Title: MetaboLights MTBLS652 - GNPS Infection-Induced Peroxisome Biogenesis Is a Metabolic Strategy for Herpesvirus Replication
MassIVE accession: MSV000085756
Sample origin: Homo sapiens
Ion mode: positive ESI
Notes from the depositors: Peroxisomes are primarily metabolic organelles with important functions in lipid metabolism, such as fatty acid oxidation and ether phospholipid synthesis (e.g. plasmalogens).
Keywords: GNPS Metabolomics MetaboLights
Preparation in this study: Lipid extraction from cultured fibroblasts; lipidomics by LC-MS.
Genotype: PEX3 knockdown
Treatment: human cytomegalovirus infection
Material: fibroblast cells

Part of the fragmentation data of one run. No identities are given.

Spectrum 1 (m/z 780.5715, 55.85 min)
(306.699;148)
(399.792;179)
(620.280;196)
(644.000;117)
(652.031;160)
(657.294;125)
(690.631;177)
(706.807;181)
(717.198;236)
(720.858;211)
(733.773;121)
(744.083;116)
(762.679;999)
(763.385;170)

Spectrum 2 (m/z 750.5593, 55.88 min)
(411.137;117)
(434.779;118)
(523.942;129)
(584.029;554)
(598.960;152)
(651.134;198)
(662.956;147)
(669.288;241)
(690.456;116)
(703.625;126)
(704.148;999)
(717.052;131)
(732.297;741)
(733.337;285)

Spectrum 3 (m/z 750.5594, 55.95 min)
(443.876;118)
(524.033;301)
(555.277;127)
(579.332;153)
(584.144;619)
(618.465;109)
(629.967;80)
(636.047;93)
(664.710;93)
(682.859;111)
(689.870;96)
(703.876;999)
(732.553;219)
(733.237;430)

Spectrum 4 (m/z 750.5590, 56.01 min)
(524.299;212)
(529.529;198)
(536.535;199)
(546.284;216)
(581.202;240)
(583.850;907)
(603.365;212)
(643.365;207)
(650.954;185)
(661.881;198)
(703.727;999)
(715.073;206)
(727.268;895)
(732.274;814)

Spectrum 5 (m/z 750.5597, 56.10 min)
(431.949;224)
(491.133;199)
(534.588;299)
(563.425;357)
(584.063;637)
(585.053;277)
(663.092;246)
(664.031;254)
(688.110;255)
(703.905;999)
(730.801;562)
(732.101;624)
(732.908;449)
(733.498;324)

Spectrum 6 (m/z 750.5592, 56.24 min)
(389.756;175)
(475.922;184)
(523.994;121)
(583.926;149)
(623.629;132)
(633.120;145)
(663.386;470)
(682.373;113)
(703.947;999)
(704.579;137)
(707.948;114)
(715.634;115)
(731.130;187)
(732.302;236)

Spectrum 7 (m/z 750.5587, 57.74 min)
(339.049;228)
(479.248;238)
(513.315;344)
(571.999;272)
(584.063;366)
(590.073;181)
(644.161;212)
(663.233;596)
(684.074;258)
(704.124;762)
(705.147;742)
(712.076;226)
(732.045;163)
(732.695;999)

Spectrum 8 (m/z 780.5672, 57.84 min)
(483.505;228)
(569.458;153)
(601.114;167)
(608.623;244)
(645.068;244)
(647.789;202)
(661.201;180)
(663.262;213)
(680.950;150)
(684.025;186)
(717.572;352)
(733.837;395)
(743.304;169)
(762.973;999)

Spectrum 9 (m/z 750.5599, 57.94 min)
(409.930;285)
(447.033;210)
(450.813;238)
(494.339;450)
(512.443;387)
(522.489;768)
(524.405;299)
(543.821;331)
(562.241;497)
(584.096;999)
(633.179;239)
(703.804;866)
(705.233;254)
(732.279;854)

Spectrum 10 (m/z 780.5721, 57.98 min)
(288.954;125)
(458.997;204)
(507.386;102)
(523.675;223)
(569.199;103)
(607.265;261)
(650.696;131)
(662.969;400)
(681.315;256)
(682.238;215)
(692.119;164)
(751.924;100)
(762.653;192)
(763.239;999)

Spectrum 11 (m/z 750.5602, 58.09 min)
(271.120;144)
(275.284;133)
(494.419;383)
(508.330;147)
(512.166;381)
(561.949;155)
(562.961;128)
(569.958;187)
(584.181;420)
(621.289;477)
(631.079;207)
(682.584;212)
(703.895;650)
(732.639;999)

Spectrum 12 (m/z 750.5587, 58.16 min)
(292.160;152)
(494.476;999)
(524.152;387)
(526.432;178)
(562.069;224)
(584.351;281)
(588.199;237)
(636.237;187)
(676.867;166)
(684.286;194)
(703.976;644)
(708.888;150)
(732.636;790)
(733.371;169)

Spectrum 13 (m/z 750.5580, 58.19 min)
(358.040;100)
(494.425;513)
(495.043;84)
(522.321;303)
(539.929;236)
(562.382;106)
(583.905;150)
(656.584;157)
(697.118;87)
(703.897;815)
(705.104;249)
(713.925;139)
(732.377;999)
(733.151;115)

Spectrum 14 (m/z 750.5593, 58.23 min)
(451.197;92)
(483.825;138)
(494.532;548)
(495.305;94)
(522.463;532)
(584.166;131)
(662.545;125)
(691.031;149)
(703.964;573)
(705.328;146)
(719.282;94)
(719.812;97)
(732.504;999)
(733.321;173)

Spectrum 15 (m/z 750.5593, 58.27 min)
(390.243;314)
(411.280;122)
(494.367;216)
(522.571;196)
(534.649;317)
(540.033;269)
(584.001;141)
(605.215;128)
(633.460;226)
(691.697;138)
(703.993;841)
(712.209;172)
(731.705;244)
(732.686;999)

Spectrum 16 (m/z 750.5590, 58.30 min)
(307.061;418)
(490.697;163)
(494.477;273)
(522.920;178)
(562.412;487)
(585.096;288)
(649.114;161)
(677.094;226)
(692.626;178)
(703.616;174)
(704.215;172)
(705.373;190)
(715.584;522)
(732.426;999)

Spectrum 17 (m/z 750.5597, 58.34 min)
(494.508;417)
(522.484;291)
(524.106;177)
(583.951;386)
(591.712;223)
(599.954;224)
(613.779;168)
(663.113;172)
(669.077;206)
(703.424;282)
(704.142;999)
(705.579;634)
(715.449;138)
(732.205;744)

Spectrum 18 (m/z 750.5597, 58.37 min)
(380.820;259)
(467.198;197)
(524.174;286)
(564.156;287)
(569.285;170)
(584.268;999)
(607.157;272)
(647.277;200)
(651.323;371)
(663.001;201)
(703.957;996)
(711.843;303)
(732.115;830)
(733.305;440)

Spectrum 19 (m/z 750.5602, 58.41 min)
(358.701;167)
(390.467;431)
(522.464;162)
(562.009;221)
(573.461;181)
(584.076;229)
(624.372;153)
(663.250;243)
(683.139;157)
(687.161;207)
(704.046;976)
(715.350;440)
(732.558;999)
(733.169;353)

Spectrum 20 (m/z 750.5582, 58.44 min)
(269.806;126)
(359.066;221)
(488.211;145)
(494.353;327)
(522.454;158)
(524.034;155)
(583.879;242)
(704.008;999)
(705.567;201)
(715.196;114)
(729.375;210)
(730.214;148)
(732.037;467)
(732.715;637)

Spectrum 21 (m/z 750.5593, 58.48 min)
(524.393;172)
(562.020;216)
(568.240;274)
(584.054;999)
(621.507;265)
(633.075;218)
(657.608;197)
(688.646;257)
(703.346;261)
(703.995;396)
(707.888;353)
(714.167;238)
(726.775;179)
(732.377;911)

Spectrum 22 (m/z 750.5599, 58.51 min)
(285.118;145)
(362.276;202)
(477.203;193)
(517.787;170)
(584.147;295)
(633.004;264)
(640.876;196)
(663.250;402)
(695.141;171)
(703.953;999)
(705.386;665)
(729.205;199)
(731.791;322)
(732.796;323)

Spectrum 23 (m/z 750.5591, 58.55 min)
(222.962;119)
(398.954;126)
(495.012;143)
(523.951;325)
(583.969;420)
(595.219;113)
(658.114;147)
(698.920;109)
(704.013;999)
(709.286;118)
(716.288;121)
(732.196;618)
(733.048;148)
(739.964;100)

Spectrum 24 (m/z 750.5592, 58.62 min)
(291.125;346)
(545.377;268)
(584.013;895)
(585.375;254)
(663.400;351)
(690.754;284)
(692.779;350)
(703.888;999)
(705.436;446)
(707.597;337)
(712.250;249)
(714.528;220)
(715.474;207)
(732.344;330)

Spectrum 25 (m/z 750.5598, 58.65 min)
(319.211;160)
(423.122;163)
(562.095;306)
(583.920;963)
(633.512;254)
(651.143;290)
(703.955;999)
(704.931;511)
(715.025;156)
(730.787;212)
(731.753;159)
(732.555;878)
(733.491;264)
(738.369;254)

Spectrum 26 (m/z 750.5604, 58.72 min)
(390.069;408)
(430.955;215)
(484.168;279)
(562.051;203)
(583.718;178)
(589.878;260)
(628.220;186)
(651.344;447)
(689.703;178)
(693.749;309)
(703.758;999)
(732.107;493)
(732.746;958)
(739.591;380)

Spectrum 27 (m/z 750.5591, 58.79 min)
(524.166;292)
(582.261;274)
(584.027;584)
(607.121;288)
(628.534;181)
(635.944;216)
(639.796;170)
(662.964;455)
(681.620;157)
(703.913;999)
(705.378;415)
(721.721;157)
(732.035;480)
(732.788;171)

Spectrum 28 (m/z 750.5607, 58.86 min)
(390.155;179)
(523.939;299)
(565.620;211)
(568.036;91)
(584.080;303)
(680.350;158)
(687.479;234)
(703.923;999)
(704.656;101)
(705.197;111)
(707.796;106)
(729.609;124)
(732.119;177)
(733.506;122)

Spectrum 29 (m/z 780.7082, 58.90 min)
(481.159;726)
(507.115;296)
(509.362;722)
(521.273;999)
(525.069;144)
(535.371;929)
(537.687;213)
(549.520;478)
(563.337;234)
(679.159;200)
(682.005;244)
(707.205;153)
(733.946;249)
(763.027;445)

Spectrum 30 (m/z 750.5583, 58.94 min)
(309.901;320)
(561.895;271)
(568.385;244)
(578.461;273)
(584.196;549)
(663.242;197)
(677.284;287)
(703.954;999)
(715.343;780)
(723.758;372)
(731.844;392)
(732.388;894)
(733.252;315)
(733.995;280)

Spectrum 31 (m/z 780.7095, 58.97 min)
(481.181;551)
(507.217;638)
(509.115;757)
(509.618;243)
(521.281;819)
(534.819;367)
(535.357;999)
(549.432;947)
(563.322;476)
(672.998;205)
(744.114;239)
(761.359;280)
(762.036;280)
(763.538;211)

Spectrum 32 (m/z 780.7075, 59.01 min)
(411.198;138)
(481.198;999)
(507.403;215)
(509.259;704)
(521.295;271)
(535.092;440)
(535.607;424)
(549.323;534)
(563.218;155)
(733.840;501)
(756.962;94)
(760.358;89)
(762.567;114)
(763.209;269)

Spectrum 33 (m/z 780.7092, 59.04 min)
(420.039;96)
(481.470;239)
(507.392;692)
(509.382;999)
(521.348;840)
(535.338;627)
(549.151;451)
(563.368;189)
(643.330;94)
(680.811;148)
(682.313;199)
(748.021;128)
(752.909;157)
(762.616;114)

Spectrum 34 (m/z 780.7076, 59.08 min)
(396.933;188)
(481.251;330)
(507.210;444)
(509.295;999)
(521.227;842)
(535.216;706)
(548.906;379)
(549.498;634)
(563.366;484)
(681.404;150)
(733.920;281)
(762.413;651)
(763.077;320)
(763.729;205)

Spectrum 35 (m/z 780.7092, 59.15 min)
(481.174;150)
(507.370;147)
(509.349;999)
(521.300;539)
(535.354;645)
(537.412;188)
(549.314;112)
(563.339;215)
(610.830;110)
(647.119;130)
(675.097;148)
(699.079;111)
(762.207;176)
(763.228;280)

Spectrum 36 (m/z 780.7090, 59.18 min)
(481.366;270)
(493.220;291)
(507.338;632)
(509.199;999)
(521.245;343)
(524.253;137)
(535.226;586)
(537.736;99)
(549.300;309)
(668.370;130)
(682.153;148)
(705.908;262)
(733.681;221)
(763.145;143)

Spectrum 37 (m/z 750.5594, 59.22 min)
(453.424;187)
(496.044;135)
(554.633;115)
(555.403;283)
(562.084;137)
(573.200;149)
(584.158;553)
(599.639;100)
(633.197;145)
(644.707;106)
(689.966;115)
(704.008;999)
(705.298;103)
(732.539;140)

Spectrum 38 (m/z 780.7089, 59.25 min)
(493.360;391)
(506.976;343)
(509.330;999)
(521.171;164)
(535.200;357)
(537.208;150)
(549.218;338)
(577.348;135)
(682.016;257)
(689.325;145)
(721.096;140)
(734.039;165)
(762.290;149)
(763.433;143)

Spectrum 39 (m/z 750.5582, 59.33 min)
(562.113;291)
(584.104;749)
(585.107;407)
(650.482;274)
(651.249;301)
(681.962;217)
(692.573;288)
(703.857;999)
(708.250;197)
(712.088;213)
(715.195;169)
(722.527;158)
(732.429;347)
(741.359;185)

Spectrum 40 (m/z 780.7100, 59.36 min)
(481.204;160)
(493.035;169)
(509.384;999)
(521.397;410)
(535.104;369)
(537.501;236)
(549.281;128)
(626.567;167)
(645.514;216)
(681.632;267)
(726.997;158)
(760.197;162)
(762.800;691)
(763.378;156)

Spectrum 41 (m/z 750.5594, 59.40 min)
(382.287;179)
(399.050;205)
(444.415;137)
(463.877;198)
(547.334;185)
(561.988;305)
(584.072;205)
(640.295;147)
(663.111;246)
(704.180;500)
(708.859;132)
(714.379;238)
(732.273;999)
(739.860;187)

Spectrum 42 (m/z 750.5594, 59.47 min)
(282.121;148)
(359.955;97)
(433.716;127)
(434.297;120)
(584.149;959)
(607.246;178)
(627.012;224)
(635.547;145)
(687.545;138)
(703.872;999)
(705.379;409)
(714.191;138)
(718.470;115)
(732.558;289)

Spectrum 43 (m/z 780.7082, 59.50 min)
(401.069;234)
(507.450;279)
(509.370;914)
(521.277;322)
(535.105;999)
(537.287;267)
(549.386;244)
(644.635;160)
(658.800;145)
(681.091;338)
(734.322;255)
(761.783;199)
(762.366;144)
(763.228;422)

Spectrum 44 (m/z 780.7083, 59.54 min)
(283.193;224)
(353.337;270)
(495.413;292)
(507.397;658)
(509.267;960)
(521.484;619)
(535.353;999)
(537.339;673)
(549.195;426)
(561.912;280)
(676.116;461)
(681.992;518)
(717.404;256)
(763.079;418)

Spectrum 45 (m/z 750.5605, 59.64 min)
(325.290;118)
(551.966;118)
(559.802;118)
(584.046;193)
(599.780;122)
(619.706;152)
(638.580;190)
(641.374;230)
(658.124;129)
(663.306;381)
(703.165;179)
(703.941;960)
(732.219;999)
(733.100;312)

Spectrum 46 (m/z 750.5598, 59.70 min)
(390.158;241)
(395.301;96)
(460.139;122)
(485.278;121)
(562.053;142)
(584.095;244)
(610.046;121)
(629.209;137)
(672.217;155)
(703.923;999)
(706.279;121)
(708.358;140)
(732.421;569)
(733.205;113)

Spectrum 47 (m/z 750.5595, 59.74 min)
(390.191;191)
(524.225;393)
(537.468;166)
(579.370;107)
(584.153;999)
(623.966;107)
(650.927;250)
(652.838;214)
(663.233;246)
(703.794;703)
(712.214;132)
(732.217;613)
(732.882;105)
(742.617;142)

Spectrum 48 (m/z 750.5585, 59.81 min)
(374.912;175)
(431.197;230)
(568.005;232)
(579.142;137)
(585.236;218)
(614.417;140)
(630.120;130)
(651.101;238)
(669.403;212)
(703.837;999)
(704.551;214)
(731.421;156)
(732.090;287)
(744.673;309)

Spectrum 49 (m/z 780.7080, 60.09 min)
(481.338;441)
(495.167;309)
(507.255;180)
(509.237;204)
(521.394;199)
(523.460;38)
(535.236;999)
(549.323;282)
(563.390;161)
(577.266;51)
(637.791;61)
(646.671;32)
(763.198;127)
(763.817;49)

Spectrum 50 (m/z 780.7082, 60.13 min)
(481.195;284)
(495.244;291)
(507.362;191)
(508.870;41)
(509.415;267)
(521.355;307)
(523.497;52)
(535.199;999)
(537.519;44)
(549.253;148)
(563.338;208)
(577.363;88)
(762.810;182)
(763.481;120)

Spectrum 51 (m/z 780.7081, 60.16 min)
(481.231;365)
(495.227;559)
(507.276;198)
(509.348;373)
(520.965;160)
(521.485;195)
(523.203;60)
(535.242;999)
(537.067;41)
(549.278;145)
(563.352;259)
(577.239;60)
(761.966;74)
(763.295;147)

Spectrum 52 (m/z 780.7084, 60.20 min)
(481.191;265)
(495.299;681)
(507.218;293)
(509.227;424)
(521.310;220)
(522.594;49)
(535.224;999)
(537.216;45)
(549.289;194)
(563.211;255)
(577.411;83)
(743.679;36)
(748.387;42)
(763.188;151)

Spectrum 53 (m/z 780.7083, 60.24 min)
(467.368;33)
(481.101;427)
(495.145;544)
(507.276;257)
(509.294;378)
(521.271;248)
(535.270;999)
(535.773;47)
(549.335;153)
(563.285;254)
(577.298;82)
(733.917;71)
(762.468;33)
(763.216;187)

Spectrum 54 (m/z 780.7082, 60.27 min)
(481.342;276)
(495.200;597)
(507.065;124)
(507.596;60)
(509.213;396)
(520.831;66)
(521.417;300)
(535.257;999)
(549.425;143)
(563.157;239)
(577.331;135)
(733.775;33)
(762.113;48)
(763.181;201)

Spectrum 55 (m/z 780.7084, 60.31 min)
(481.176;263)
(495.256;562)
(507.359;157)
(508.751;78)
(509.305;437)
(521.223;378)
(523.164;64)
(535.215;999)
(535.789;43)
(549.349;204)
(563.284;311)
(577.414;45)
(645.460;43)
(763.023;203)

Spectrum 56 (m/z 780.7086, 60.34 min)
(481.250;229)
(495.221;563)
(507.279;243)
(509.190;557)
(521.316;340)
(535.193;999)
(535.712;87)
(549.225;116)
(563.199;245)
(577.175;53)
(734.220;30)
(762.166;53)
(763.071;183)
(763.631;39)

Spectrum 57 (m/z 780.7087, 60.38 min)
(481.268;287)
(495.259;559)
(507.210;309)
(509.214;484)
(521.210;466)
(523.377;61)
(535.206;999)
(549.319;156)
(562.876;45)
(563.432;256)
(577.373;67)
(682.275;42)
(734.962;33)
(763.188;174)

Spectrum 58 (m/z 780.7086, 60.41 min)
(481.285;280)
(495.277;559)
(507.197;242)
(509.229;605)
(521.231;310)
(521.799;41)
(523.280;125)
(535.217;999)
(549.303;160)
(563.343;211)
(577.234;117)
(733.780;34)
(762.891;106)
(763.402;106)

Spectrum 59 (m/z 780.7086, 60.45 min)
(481.289;225)
(493.442;29)
(495.173;506)
(507.254;229)
(509.214;516)
(521.255;363)
(523.179;42)
(535.273;999)
(549.374;113)
(563.316;217)
(577.269;85)
(693.258;29)
(762.374;76)
(763.262;139)

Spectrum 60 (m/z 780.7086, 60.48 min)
(481.295;139)
(495.307;516)
(507.297;331)
(509.334;467)
(521.302;345)
(523.388;87)
(535.210;999)
(537.211;32)
(549.256;139)
(563.271;237)
(577.314;64)
(681.870;31)
(762.732;125)
(763.262;179)

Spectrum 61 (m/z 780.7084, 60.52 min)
(481.281;270)
(494.807;66)
(495.341;443)
(507.287;313)
(509.356;530)
(521.139;331)
(523.351;87)
(535.243;999)
(535.772;56)
(549.301;126)
(563.359;220)
(577.384;107)
(734.003;44)
(763.216;150)

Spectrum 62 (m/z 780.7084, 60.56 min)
(481.311;318)
(495.201;543)
(507.348;332)
(509.253;557)
(521.307;504)
(523.350;158)
(535.275;999)
(549.300;100)
(562.866;69)
(563.404;263)
(577.263;128)
(762.240;78)
(762.855;144)
(763.444;109)

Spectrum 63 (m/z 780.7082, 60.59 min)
(481.259;206)
(495.272;609)
(507.160;589)
(508.820;93)
(509.415;559)
(521.272;469)
(523.278;264)
(535.172;999)
(535.834;81)
(537.352;145)
(549.138;86)
(563.289;367)
(577.430;75)
(763.204;327)

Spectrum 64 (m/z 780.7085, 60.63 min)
(481.238;295)
(493.222;113)
(495.280;771)
(507.248;440)
(509.022;366)
(509.538;302)
(521.140;440)
(523.397;152)
(534.801;111)
(535.311;999)
(562.860;104)
(563.398;273)
(577.192;118)
(763.223;166)

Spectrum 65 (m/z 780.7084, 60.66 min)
(481.195;131)
(493.372;107)
(495.261;538)
(507.294;465)
(509.217;703)
(521.219;391)
(523.254;206)
(535.259;999)
(537.375;136)
(549.198;156)
(563.252;443)
(577.328;125)
(762.924;130)
(763.516;65)

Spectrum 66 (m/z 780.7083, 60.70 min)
(481.378;215)
(493.385;62)
(495.309;578)
(507.284;590)
(509.282;786)
(521.179;479)
(523.374;214)
(535.317;999)
(537.149;256)
(549.437;133)
(561.979;67)
(563.284;194)
(762.997;102)
(763.557;232)

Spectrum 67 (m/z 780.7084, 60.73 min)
(392.121;115)
(481.383;125)
(493.432;84)
(495.356;681)
(507.311;756)
(509.286;594)
(520.754;88)
(521.273;307)
(523.282;404)
(535.209;999)
(537.110;135)
(549.368;150)
(563.279;413)
(763.241;271)

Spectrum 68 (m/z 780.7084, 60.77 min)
(481.253;97)
(493.115;74)
(495.169;583)
(507.185;496)
(509.299;626)
(521.332;419)
(523.326;424)
(535.284;999)
(537.329;347)
(549.294;155)
(563.233;82)
(577.525;87)
(762.610;150)
(763.385;271)

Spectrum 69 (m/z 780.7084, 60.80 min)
(479.344;115)
(481.289;160)
(495.264;277)
(507.250;563)
(509.205;785)
(521.274;379)
(523.308;422)
(535.293;999)
(537.325;258)
(549.375;165)
(563.332;187)
(577.398;126)
(762.763;117)
(763.265;293)

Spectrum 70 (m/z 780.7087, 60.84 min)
(481.397;111)
(493.191;119)
(495.275;495)
(506.998;534)
(507.558;208)
(509.329;661)
(521.336;464)
(522.985;388)
(523.528;152)
(535.202;999)
(537.342;376)
(563.315;140)
(577.292;144)
(763.011;195)

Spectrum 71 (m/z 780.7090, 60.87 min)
(392.072;83)
(481.297;138)
(493.362;165)
(495.232;515)
(507.305;721)
(509.243;999)
(521.358;879)
(523.321;517)
(535.221;936)
(537.320;449)
(681.968;108)
(758.002;76)
(762.695;207)
(763.398;289)

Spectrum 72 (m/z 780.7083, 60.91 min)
(481.319;66)
(493.115;135)
(495.245;451)
(507.269;650)
(509.304;536)
(521.207;444)
(523.379;559)
(535.315;999)
(537.259;499)
(549.284;93)
(563.285;159)
(668.214;47)
(733.695;51)
(763.170;240)

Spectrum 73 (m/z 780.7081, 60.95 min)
(313.005;113)
(392.158;180)
(495.189;625)
(507.242;973)
(509.282;800)
(521.125;650)
(523.336;774)
(535.352;999)
(537.119;504)
(537.644;164)
(563.305;126)
(717.032;117)
(762.663;133)
(763.263;318)

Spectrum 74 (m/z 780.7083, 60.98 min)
(495.310;550)
(507.259;637)
(509.291;605)
(521.319;493)
(523.356;543)
(535.209;999)
(537.076;216)
(537.584;112)
(549.251;126)
(563.442;80)
(619.967;216)
(659.584;78)
(711.674;91)
(762.706;140)

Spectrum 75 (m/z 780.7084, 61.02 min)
(493.290;86)
(495.283;452)
(507.240;735)
(509.217;946)
(521.365;505)
(523.304;999)
(534.671;132)
(535.372;917)
(537.317;493)
(549.298;85)
(563.225;394)
(733.943;131)
(762.359;45)
(763.116;332)

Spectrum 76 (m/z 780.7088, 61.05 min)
(392.117;70)
(493.246;94)
(495.220;391)
(507.258;691)
(509.360;603)
(521.245;431)
(523.279;790)
(535.245;999)
(537.423;483)
(549.506;66)
(551.237;63)
(563.348;95)
(734.016;71)
(763.173;158)

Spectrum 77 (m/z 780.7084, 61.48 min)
(392.267;105)
(495.302;432)
(507.247;340)
(509.165;999)
(521.343;653)
(523.334;614)
(535.192;721)
(537.392;423)
(549.298;82)
(563.114;165)
(667.589;66)
(681.343;83)
(760.422;76)
(762.955;213)

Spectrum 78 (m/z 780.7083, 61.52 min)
(493.224;110)
(494.846;252)
(495.453;231)
(507.266;618)
(509.290;518)
(521.274;308)
(523.293;827)
(535.279;999)
(537.252;299)
(681.182;117)
(681.967;215)
(734.005;187)
(745.460;153)
(763.225;276)

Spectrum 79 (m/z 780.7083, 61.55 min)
(495.174;445)
(507.218;772)
(509.111;701)
(521.300;345)
(523.276;642)
(535.320;999)
(537.298;400)
(549.507;140)
(564.985;79)
(674.211;73)
(681.243;82)
(682.166;80)
(762.824;111)
(763.509;92)

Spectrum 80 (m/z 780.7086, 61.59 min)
(339.983;236)
(495.245;579)
(507.272;476)
(509.324;999)
(521.327;705)
(523.202;880)
(535.286;992)
(537.293;213)
(549.412;125)
(563.273;252)
(762.083;117)
(762.594;195)
(763.319;391)
(767.238;143)

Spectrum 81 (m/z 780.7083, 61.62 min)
(460.156;140)
(495.237;266)
(507.461;572)
(509.411;477)
(521.324;230)
(523.165;999)
(535.335;471)
(537.285;637)
(575.225;138)
(585.795;134)
(619.161;134)
(682.036;175)
(703.754;135)
(762.895;274)

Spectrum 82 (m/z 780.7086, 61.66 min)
(481.213;228)
(495.190;485)
(506.815;310)
(507.376;395)
(509.315;392)
(521.222;365)
(523.252;947)
(535.250;923)
(537.248;999)
(551.478;262)
(563.364;286)
(709.341;169)
(762.596;405)
(763.262;238)

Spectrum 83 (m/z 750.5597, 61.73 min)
(291.218;188)
(378.707;222)
(567.113;214)
(568.034;274)
(584.180;999)
(637.983;282)
(681.865;188)
(703.448;621)
(703.997;671)
(704.918;330)
(712.237;439)
(729.960;235)
(732.667;826)
(741.216;241)

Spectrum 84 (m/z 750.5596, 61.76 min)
(306.134;113)
(467.249;176)
(480.389;130)
(568.207;123)
(569.245;135)
(578.198;147)
(583.832;304)
(651.368;192)
(660.041;128)
(663.288;194)
(686.926;154)
(687.627;180)
(703.944;999)
(732.344;240)

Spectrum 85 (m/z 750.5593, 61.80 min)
(524.104;269)
(561.932;174)
(568.088;314)
(584.173;643)
(639.031;391)
(663.163;331)
(687.138;253)
(687.653;337)
(703.800;938)
(704.373;150)
(705.278;195)
(732.107;999)
(732.908;255)
(740.029;173)

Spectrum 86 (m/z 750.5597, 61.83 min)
(412.997;164)
(438.857;137)
(584.158;805)
(585.197;145)
(590.198;140)
(633.416;162)
(659.112;146)
(669.303;213)
(670.954;196)
(703.982;999)
(704.999;395)
(706.377;193)
(732.404;758)
(733.166;213)

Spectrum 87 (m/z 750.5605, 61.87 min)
(317.211;176)
(390.324;384)
(524.208;197)
(552.083;198)
(573.200;320)
(583.841;196)
(621.253;171)
(628.941;172)
(702.790;209)
(703.767;999)
(705.375;561)
(714.252;166)
(732.160;185)
(733.365;269)

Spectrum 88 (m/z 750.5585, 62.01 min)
(240.873;244)
(301.917;290)
(544.878;240)
(547.040;226)
(548.452;206)
(584.110;693)
(587.214;272)
(655.582;260)
(661.370;195)
(704.056;956)
(714.199;187)
(716.799;243)
(729.806;394)
(733.194;999)

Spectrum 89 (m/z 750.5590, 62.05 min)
(346.705;186)
(524.137;127)
(568.450;92)
(583.990;290)
(629.220;92)
(638.388;99)
(662.368;107)
(663.034;77)
(692.454;125)
(703.944;999)
(722.274;121)
(729.555;214)
(731.881;122)
(732.666;184)

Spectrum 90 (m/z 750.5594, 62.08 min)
(294.324;261)
(322.795;183)
(467.304;185)
(584.106;528)
(607.283;206)
(611.292;207)
(615.301;408)
(617.423;198)
(704.023;999)
(704.967;203)
(714.221;607)
(715.374;223)
(732.576;474)
(735.116;195)

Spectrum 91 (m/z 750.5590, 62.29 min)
(310.940;138)
(431.418;193)
(521.154;200)
(546.172;187)
(583.992;532)
(603.701;202)
(663.309;352)
(668.785;129)
(680.649;231)
(704.012;999)
(704.619;223)
(714.207;166)
(732.123;533)
(732.678;191)
